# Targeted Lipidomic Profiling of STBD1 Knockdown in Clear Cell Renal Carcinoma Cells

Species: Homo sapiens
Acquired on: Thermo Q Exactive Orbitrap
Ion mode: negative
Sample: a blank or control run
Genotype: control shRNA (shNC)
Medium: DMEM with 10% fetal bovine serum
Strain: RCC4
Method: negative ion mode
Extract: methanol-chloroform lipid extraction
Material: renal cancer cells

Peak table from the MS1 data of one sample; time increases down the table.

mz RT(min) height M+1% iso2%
667.534 2.80 6.9e4 39 -
398.141 2.80 2.0e4 - -
666.537 2.80 2.0e4 - -
455.192 2.80 1.6e4 - -
486.194 2.80 1.6e4 - -
752.512 2.80 1.4e4 - -
735.521 2.80 1.3e4 - -
353.143 2.83 6.0e4 21 -
403.267 2.83 2.7e4 - -
382.146 2.83 2.5e4 - -
403.159 2.83 2.4e4 - -
491.156 2.83 1.5e4 - -
396.349 2.86 1.3e4 - -
367.265 2.86 1.2e4 - -
448.156 2.89 1.2e4 - -
462.256 2.92 1.1e4 - -
552.368 2.94 1.5e4 - -
429.174 2.99 2.3e4 36 -
474.172 2.99 1.3e4 - -
342.248 3.02 7.3e4 24 -
379.159 3.05 1.3e5 21 -
554.384 3.05 6.9e4 26 -
424.157 3.05 4.6e4 29 -
532.303 3.05 2.7e4 - -
398.132 3.05 1.5e4 - -
408.162 3.08 3.2e4 29 -
600.291 3.08 1.6e4 - -
668.278 3.08 1.2e4 - -
466.331 3.20 1.0e5 25 -
341.143 3.20 3.7e4 - -
587.375 3.35 2.7e4 50 -
541.369 3.35 2.0e4 - -
702.355 3.35 1.8e4 27 -
604.365 3.35 1.4e4 - -
577.346 3.36 3.8e4 37 33
367.159 3.36 1.7e4 - -
701.352 3.41 2.7e4 - -
225.149 3.43 1.2e4 - -
481.333 3.46 2.3e4 - -
601.280 3.49 1.1e4 - -
533.292 3.51 2.8e4 36 -
550.283 3.53 1.2e4 - -
403.265 3.63 2.7e4 - -
356.263 3.68 1.7e4 30 -
299.259 3.70 3.7e4 26 -
551.381 3.74 2.2e4 - -
437.304 3.76 1.8e4 - -
447.333 3.76 1.5e4 - -
248.987 3.78 4.0e4 - -
441.204 3.78 4.0e4 - -
346.872 3.78 3.2e4 - -
348.870 3.78 2.2e4 - -
339.233 3.86 2.4e4 - -
201.859 3.86 1.7e4 - -
602.850 3.86 1.1e4 - -
231.931 3.89 4.0e4 - -
532.866 3.89 3.8e4 - -
398.887 3.89 3.8e4 - -
384.885 3.89 3.1e4 - -
225.897 3.89 2.9e4 - -
398.213 3.89 2.8e4 - -
530.867 3.89 2.5e4 - -
258.901 3.89 2.4e4 - -
668.842 3.89 2.4e4 - -
708.827 3.89 2.2e4 - -
398.162 3.89 2.2e4 - -
560.885 3.89 2.1e4 - -
501.862 3.89 2.0e4 - -
447.909 3.89 1.9e4 - -
388.859 3.89 1.9e4 - -
498.139 3.89 1.8e4 - -
212.911 3.89 1.8e4 - -
373.224 3.89 1.8e4 - -
240.928 3.89 1.8e4 - -
393.894 3.89 1.7e4 - -
634.823 3.89 1.6e4 - -
424.910 3.89 1.6e4 - -
492.806 3.89 1.6e4 - -
370.887 3.89 1.5e4 - -
381.280 3.89 1.4e4 - -
285.909 3.89 1.4e4 - -
575.863 3.89 1.4e4 - -
524.850 3.89 1.4e4 - -
704.814 3.89 1.3e4 - -
628.873 3.89 1.3e4 - -
476.834 3.89 1.3e4 - -
306.938 3.89 1.3e4 - -
542.823 3.89 1.2e4 - -
456.847 3.89 1.2e4 - -
358.164 3.89 1.1e4 - -
207.139 3.89 1.1e4 - -
584.810 3.89 1.1e4 - -
792.861 3.89 1.1e4 - -
514.894 3.91 1.2e5 8 -
310.931 3.91 1.0e5 - -
242.943 3.91 9.4e4 - -
396.891 3.91 9.3e4 - -
353.164 3.91 9.3e4 22 -
255.233 3.91 8.3e4 18 -
473.283 3.91 8.2e4 37 -
371.153 3.91 8.0e4 23 -
311.202 3.91 6.2e4 - -
200.858 3.91 5.7e4 - -
390.127 3.91 5.3e4 36 38
439.889 3.91 5.1e4 - -
265.148 3.91 5.1e4 - -
433.113 3.91 4.8e4 - -
464.879 3.91 4.7e4 - -
354.151 3.91 4.6e4 - -
390.902 3.91 4.5e4 - -
221.154 3.91 4.1e4 - -
440.889 3.91 3.8e4 - -
508.877 3.91 3.7e4 - -
576.864 3.91 3.6e4 - -
386.862 3.91 3.3e4 - -
458.862 3.91 3.1e4 - -
600.854 3.91 3.0e4 - -
536.884 3.91 2.9e4 - -
644.852 3.91 2.9e4 - -
431.113 3.91 2.9e4 - -
432.114 3.91 2.9e4 - -
294.953 3.91 2.8e4 - -
462.879 3.91 2.8e4 - -
365.888 3.91 2.6e4 - -
248.910 3.91 2.5e4 - -
468.897 3.91 2.4e4 - -
338.198 3.91 2.3e4 - -
427.115 3.91 2.2e4 - -
526.850 3.91 2.2e4 - -
372.138 3.91 2.1e4 - -
433.874 3.91 1.9e4 - -
495.846 3.91 1.9e4 - -
604.873 3.91 1.9e4 - -
427.859 3.91 1.9e4 - -
361.164 3.91 1.9e4 - -
367.264 3.91 1.8e4 - -
203.060 3.91 1.7e4 - -
229.181 3.91 1.7e4 - -
592.837 3.91 1.7e4 - -
534.862 3.91 1.7e4 - -
279.857 3.91 1.4e4 - -
492.898 3.91 1.4e4 - -
429.860 3.91 1.3e4 - -
227.894 3.91 1.3e4 - -
476.086 3.91 1.3e4 - -
204.940 3.91 1.2e4 - -
780.826 3.91 1.2e4 - -
382.166 3.91 1.2e4 - -
618.851 3.91 1.1e4 - -
556.816 3.91 1.1e4 - -
588.845 3.91 1.1e4 - -
394.891 3.94 7.1e4 - -
328.904 3.94 5.8e4 - -
371.901 3.94 4.7e4 - -
236.105 3.94 4.4e4 - -
239.903 3.94 4.2e4 - -
362.941 3.94 3.9e4 - -
514.133 3.94 3.1e4 43 -
507.876 3.94 3.0e4 - -
443.866 3.94 2.7e4 - -
430.114 3.94 2.7e4 - -
594.837 3.94 2.4e4 - -
375.878 3.94 2.4e4 - -
326.904 3.94 2.3e4 - -
300.902 3.94 2.2e4 - -
526.876 3.94 2.2e4 - -
402.885 3.94 2.2e4 - -
452.872 3.94 2.1e4 - -
316.897 3.94 2.0e4 - -
662.826 3.94 1.9e4 - -
454.850 3.94 1.9e4 - -
330.899 3.94 1.9e4 - -
511.853 3.94 1.9e4 - -
456.862 3.94 1.8e4 - -
380.873 3.94 1.8e4 - -
537.123 3.94 1.7e4 - -
522.838 3.94 1.7e4 - -
231.871 3.94 1.7e4 - -
275.880 3.94 1.7e4 - -
421.227 3.94 1.6e4 - -
445.832 3.94 1.6e4 - -
283.171 3.94 1.5e4 - -
401.926 3.94 1.5e4 - -
260.916 3.94 1.4e4 - -
250.982 3.94 1.3e4 - -
521.914 3.94 1.2e4 - -
323.221 3.94 1.2e4 - -
569.849 3.94 1.2e4 - -
463.896 3.94 1.1e4 - -
649.390 3.97 6.1e4 50 -
304.914 3.97 3.2e4 - -
372.902 3.97 2.3e4 - -
226.966 3.97 1.8e4 - -
308.916 3.97 1.8e4 - -
390.874 3.97 1.6e4 - -
466.874 3.97 1.3e4 - -
434.144 3.97 1.3e4 - -
236.015 3.97 1.3e4 - -
574.850 3.97 1.2e4 - -
220.147 3.97 1.2e4 - -
